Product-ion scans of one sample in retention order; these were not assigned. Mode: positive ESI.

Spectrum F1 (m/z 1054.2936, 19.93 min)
(147.0650, 13)  (181.0471, 3)  (207.0307, 22)  (221.0817, 78)  (258.1758, 5)  (265.0198, 3)  (281.0067, 9)  (281.0519, 87)
(281.2386, 9)  (295.1054, 20)  (339.0338, 7)  (341.0153, 24)  (355.0699, 100)  (369.1187, 4)  (415.0354, 14)  (429.0940, 29)
(489.0479, 13)  (503.1009, 16)  (957.7292, 6)

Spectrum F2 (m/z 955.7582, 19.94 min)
(114.0970, 30)  (121.0994, 38)  (161.1339, 65)  (163.1495, 44)  (169.1211, 57)  (171.1004, 40)  (242.1458, 26)  (259.1985, 54)
(264.1570, 100)  (277.2121, 49)  (295.2280, 39)  (296.2229, 61)  (345.2035, 63)  (350.1988, 72)  (450.2967, 61)  (480.3750, 79)
(591.4933, 28)  (607.4807, 58)  (645.2677, 46)  (646.4633, 78)  (699.3911, 46)  (829.5677, 32)

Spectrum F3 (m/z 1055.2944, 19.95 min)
(147.0648, 42)  (148.0654, 11)  (205.0552, 4)  (207.0323, 30)  (221.0836, 62)  (222.0832, 35)  (266.9992, 11)  (281.0492, 58)
(282.0508, 43)  (327.9652, 7)  (341.0130, 50)  (342.0175, 17)  (355.0676, 100)  (356.0704, 45)  (369.1179, 5)  (401.9799, 11)
(415.0348, 33)  (416.0326, 20)  (429.0869, 16)  (430.0862, 32)  (503.1135, 4)  (860.6639, 10)

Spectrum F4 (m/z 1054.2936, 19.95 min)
(130.1575, 6)  (147.0654, 24)  (207.0310, 63)  (221.0844, 66)  (225.0462, 4)  (266.9940, 19)  (281.0498, 100)  (295.1004, 14)
(326.9641, 5)  (339.0322, 7)  (341.0154, 27)  (355.0693, 95)  (415.0320, 15)  (427.2414, 5)  (429.0875, 29)  (489.0536, 6)
(503.1058, 5)  (591.2540, 4)  (725.4704, 7)

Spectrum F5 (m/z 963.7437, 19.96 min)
(111.1145, 10)  (113.0947, 4)  (341.0212, 5)  (534.2982, 6)  (551.4949, 9)  (592.2385, 3)  (707.5058, 5)  (963.7419, 100)

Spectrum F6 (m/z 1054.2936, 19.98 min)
(147.0655, 30)  (161.1322, 4)  (207.0307, 14)  (221.0831, 86)  (267.0018, 15)  (281.0523, 100)  (295.1053, 4)  (341.0156, 58)
(355.0676, 98)  (357.1097, 18)  (375.2083, 7)  (400.9828, 5)  (415.0333, 15)  (418.2285, 12)  (429.0869, 38)  (489.2409, 4)
(489.3136, 5)  (504.5103, 2)  (577.1287, 3)  (842.5143, 4)

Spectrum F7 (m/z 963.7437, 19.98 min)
(109.1012, 44)  (267.1740, 6)  (271.2040, 6)  (293.2138, 3)  (340.2938, 9)  (407.1604, 15)  (633.5189, 12)  (863.6543, 8)
(927.7477, 9)  (963.7366, 100)

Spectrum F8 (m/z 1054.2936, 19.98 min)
(147.0655, 23)  (207.0307, 24)  (221.0842, 85)  (267.0103, 10)  (281.0496, 67)  (295.1070, 11)  (317.2100, 7)  (326.9643, 14)
(341.0152, 29)  (341.8197, 5)  (355.0689, 100)  (371.2306, 3)  (384.2821, 3)  (400.9824, 29)  (415.0351, 21)  (415.0536, 6)
(429.0883, 50)  (435.1888, 5)  (503.1028, 24)  (685.4362, 3)  (942.8024, 5)  (1035.6838, 5)

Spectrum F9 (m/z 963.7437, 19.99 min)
(132.9848, 17)  (181.1239, 7)  (238.9592, 13)  (246.2299, 7)  (671.5955, 2)  (706.4947, 4)  (707.5150, 5)  (963.7413, 100)

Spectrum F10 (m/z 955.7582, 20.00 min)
(151.1102, 54)  (185.1156, 52)  (281.1345, 28)  (295.2241, 45)  (351.2573, 17)  (527.2646, 30)  (590.4935, 29)  (594.5370, 75)
(659.3596, 79)  (897.6128, 22)  (955.7595, 100)

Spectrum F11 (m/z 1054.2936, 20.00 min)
(147.0647, 35)  (207.0310, 16)  (221.0845, 53)  (273.1863, 6)  (281.0496, 100)  (295.1049, 13)  (326.9635, 5)  (339.0386, 8)
(341.0172, 26)  (353.2322, 7)  (355.0687, 90)  (415.0389, 10)  (429.0870, 24)  (489.0536, 5)  (503.1058, 11)  (624.3288, 5)
(625.4956, 3)

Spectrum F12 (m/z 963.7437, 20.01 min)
(122.1054, 22)  (171.1185, 17)  (175.0761, 24)  (293.2092, 22)  (393.2188, 18)  (410.2565, 4)  (449.2637, 16)  (647.4827, 22)
(707.4966, 7)  (737.3505, 7)  (963.7465, 100)

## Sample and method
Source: Oldenlandia diffusa
MS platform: 6545 Q-TOF LC/MS
Preparation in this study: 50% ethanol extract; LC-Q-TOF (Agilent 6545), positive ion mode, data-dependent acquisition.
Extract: 50% ethanol
Material: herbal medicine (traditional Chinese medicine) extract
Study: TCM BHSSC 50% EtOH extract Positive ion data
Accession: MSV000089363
